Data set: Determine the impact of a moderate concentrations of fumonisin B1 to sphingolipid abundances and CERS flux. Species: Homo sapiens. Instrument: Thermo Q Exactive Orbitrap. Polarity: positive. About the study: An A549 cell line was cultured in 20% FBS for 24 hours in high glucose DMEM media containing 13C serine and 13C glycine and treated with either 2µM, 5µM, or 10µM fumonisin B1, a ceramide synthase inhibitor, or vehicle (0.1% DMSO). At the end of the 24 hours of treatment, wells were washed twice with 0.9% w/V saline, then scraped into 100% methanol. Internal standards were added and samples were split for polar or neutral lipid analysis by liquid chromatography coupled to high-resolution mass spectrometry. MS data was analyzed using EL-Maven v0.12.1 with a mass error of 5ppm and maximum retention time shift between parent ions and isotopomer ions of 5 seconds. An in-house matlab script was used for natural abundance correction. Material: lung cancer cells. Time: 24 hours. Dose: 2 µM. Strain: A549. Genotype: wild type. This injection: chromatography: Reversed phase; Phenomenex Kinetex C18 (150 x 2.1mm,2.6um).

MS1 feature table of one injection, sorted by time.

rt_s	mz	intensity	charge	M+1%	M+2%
597	680.890	4.0e5	2	68	-
597	678.904	2.7e5	2	111	-
597	414.358	2.4e5	-	-	-
597	689.895	2.3e5	2	81	-
597	772.302	2.2e5	1	39	-
597	1400.765	2.2e5	1	98	55
597	1394.756	1.7e5	-	-	-
598	700.886	1.3e6	2	74	-
598	460.415	2.4e5	1	36	-
598	815.484	2.2e5	1	50	-
599	414.228	3.1e5	1	25	-
599	810.529	2.4e5	1	43	-
599	775.285	8.7e5	-	-	-
599	647.512	3.3e5	1	31	-
599	489.467	3.1e5	1	43	-
599	1169.717	2.6e5	1	59	-
600	675.677	9.1e5	1	43	15
600	507.478	6.3e5	1	36	-
600	524.504	3.6e5	-	-	-
600	748.549	1.6e5	-	-	-
600	531.475	1.0e6	1	37	7
600	321.315	5.5e5	1	24	-
600	429.373	4.0e5	1	32	-
600	1006.663	2.9e5	1	64	27
600	545.491	2.5e5	1	35	-
600	568.530	2.5e5	1	40	-
600	529.459	2.2e5	-	-	-
600	425.339	1.8e5	-	-	-
600	697.659	1.8e5	1	65	-
600	367.336	1.7e5	-	-	-
601	744.563	1.0e6	1	47	15
601	526.520	4.7e5	1	45	-
601	509.493	4.4e5	1	27	-
601	385.346	3.0e5	1	28	-
601	1153.722	2.0e6	1	58	39
601	1175.704	1.0e6	1	60	36
601	766.545	4.8e5	1	47	17
601	525.508	1.7e5	-	-	-
601	456.441	1.5e5	-	-	-
602	385.274	1.6e6	1	28	-
602	446.399	1.9e5	-	-	-
602	449.360	2.4e5	1	31	36
603	427.378	1.7e5	-	-	-
603	577.520	1.7e5	1	45	-
604	420.405	1.3e6	1	23	-
604	788.297	3.2e5	1	39	-
604	650.476	1.9e5	1	45	-
604	992.741	1.6e5	1	67	-
604	403.378	5.9e5	1	26	-
604	425.360	4.7e5	1	26	-
605	822.516	1.5e6	1	37	11
605	1229.738	1.9e5	1	67	-
605	751.568	1.6e5	-	-	-
605	911.482	1.3e6	1	53	-
605	817.561	1.3e6	1	48	13
605	800.534	9.3e5	1	42	-
605	844.498	4.5e5	1	50	-
605	750.565	1.9e5	-	-	-
605	601.517	1.7e5	-	-	-
605	969.441	1.6e5	1	69	-
606	831.496	1.1e6	1	60	18
606	905.474	4.2e5	1	60	-
606	543.514	1.8e5	-	-	-
606	695.507	1.8e5	1	56	-
606	892.509	1.7e5	-	-	-
606	1689.028	1.5e5	1	128	73
606	1756.012	1.9e5	1	125	72
606	559.544	1.8e5	-	-	-
606	1751.056	1.7e5	1	90	80
606	824.581	1.6e5	1	66	-
606	579.535	1.5e5	-	-	-
606	927.456	1.5e5	1	71	-
607	1592.024	1.8e5	1	67	-
608	747.495	1.1e6	1	43	13
608	769.477	4.0e5	1	38	-
608	860.544	5.1e5	1	55	-
608	865.500	4.1e5	1	54	-
608	1358.817	3.4e5	1	79	52
608	825.507	3.4e5	1	49	-
608	843.519	2.3e5	1	48	-
608	724.507	1.9e5	-	-	-
609	1380.799	4.6e5	1	72	45
609	1375.844	4.3e5	1	84	61
609	836.544	3.1e5	1	55	-
609	420.319	2.5e5	-	-	-
609	701.894	1.6e5	2	64	-
609	841.500	3.2e5	1	44	-
610	934.641	1.6e6	1	68	20
610	673.528	7.0e5	1	37	13
610	819.518	2.0e5	1	32	-
610	350.342	2.0e5	-	-	-
610	801.508	1.9e5	1	54	-
610	387.289	2.0e5	-	-	-
610	955.570	1.9e5	-	-	-
611	756.310	2.4e5	1	34	-
611	939.597	2.3e5	1	71	-
612	419.316	8.6e5	-	-	-
612	441.298	2.0e5	1	28	-
612	1155.736	1.9e5	1	61	44
612	756.481	6.3e5	1	43	10
612	359.352	5.1e5	1	33	-
612	712.518	5.0e5	1	36	-
612	381.334	2.6e5	1	23	-
612	539.497	2.0e5	-	-	-
613	734.500	2.0e6	1	40	10
613	729.544	1.8e6	1	40	10
613	376.378	6.7e5	1	22	-
613	554.342	2.3e5	1	39	-
613	603.534	2.2e5	1	53	-
613	328.321	1.2e6	1	18	-
614	1195.222	3.1e5	1	46	-
614	711.492	2.6e5	1	38	-
614	879.500	2.0e5	1	51	-
614	523.473	1.8e5	-	-	-
614	874.545	2.3e5	1	53	-
615	776.581	1.6e6	1	47	12
615	597.488	4.3e5	1	40	-
615	891.516	7.5e5	1	55	19
615	851.523	5.9e5	1	56	-
615	887.564	5.7e5	-	-	-
615	869.534	3.8e5	-	-	-
615	676.491	3.8e5	1	40	-
615	913.498	3.2e5	1	52	-
615	798.563	3.2e5	1	45	-
616	876.291	3.9e5	1	33	-
616	566.455	4.6e5	1	36	-
616	522.392	1.7e5	1	29	-
617	858.280	4.7e5	1	35	-
617	785.507	1.8e5	1	53	-
617	427.357	2.3e5	1	26	-
617	388.357	1.8e5	1	38	-
618	565.520	2.5e5	1	42	-
618	719.570	4.2e5	1	40	18
618	645.368	3.7e5	1	40	-
618	567.324	2.2e5	1	33	-
619	640.413	4.2e5	1	45	-
619	582.546	3.0e5	1	42	-
619	587.501	2.4e5	1	36	-
620	661.528	4.2e5	1	36	11
620	756.311	2.5e5	1	31	-
620	774.565	2.4e5	1	48	-
621	831.500	6.8e5	1	54	-
621	853.482	3.1e5	1	36	-
621	883.534	2.0e5	-	-	-
621	573.488	1.8e5	1	38	-
621	826.545	5.9e5	1	54	14
621	777.507	4.1e5	1	37	-
621	809.518	3.6e5	1	55	-
621	862.560	2.9e5	1	63	-
621	839.482	1.6e5	1	60	-
621	554.342	1.5e5	-	-	-
622	817.500	4.9e5	1	46	-
622	812.544	4.1e5	1	49	-
622	795.517	2.8e5	1	46	-
622	906.520	2.3e5	1	29	-
622	827.523	2.0e5	1	49	-
622	659.559	1.5e5	1	46	-
622	691.538	2.0e5	1	49	-
623	1184.772	6.8e5	1	67	27
623	694.429	2.2e5	2	83	-
623	611.504	2.1e5	1	53	-
623	1258.808	1.8e5	1	57	-
623	758.287	9.1e5	1	31	-
623	797.437	8.3e5	2	100	-
623	786.447	7.4e5	2	84	-
623	777.441	5.6e5	2	76	-
623	339.289	5.1e5	1	22	-
623	1549.905	4.9e5	1	83	44
623	551.559	3.7e5	1	39	-
623	366.139	3.7e5	-	-	-
623	783.969	3.4e5	2	74	-
623	808.428	3.2e5	2	82	-
623	713.612	2.9e5	1	41	-
623	1166.761	2.8e5	1	74	-
623	766.450	2.3e5	2	76	-
623	870.537	2.3e5	1	37	-
623	793.324	1.8e5	-	-	-
623	888.564	1.7e5	1	36	-
624	1571.887	9.6e5	1	81	42
624	1566.931	5.1e5	1	91	55
624	833.509	2.3e5	1	43	-
624	781.471	2.3e5	-	-	-
624	760.558	1.7e5	1	37	-
624	794.429	1.6e5	2	88	-
624	354.373	1.8e5	-	-	-
625	463.378	1.6e5	-	-	-
625	874.275	7.2e5	-	-	-
625	530.376	1.6e5	-	-	-
626	750.565	8.5e5	1	43	13
626	759.489	7.5e5	1	39	-
626	492.327	1.8e5	-	-	-
626	734.497	5.9e5	1	64	44
626	680.523	1.8e5	1	56	-
626	756.479	1.8e5	-	-	-
627	478.368	4.6e5	1	38	-
627	857.515	2.0e6	1	46	12
627	835.534	1.1e6	1	54	-
627	791.308	4.7e5	1	33	-
627	547.509	2.4e5	1	41	-
628	879.497	5.3e5	1	56	-
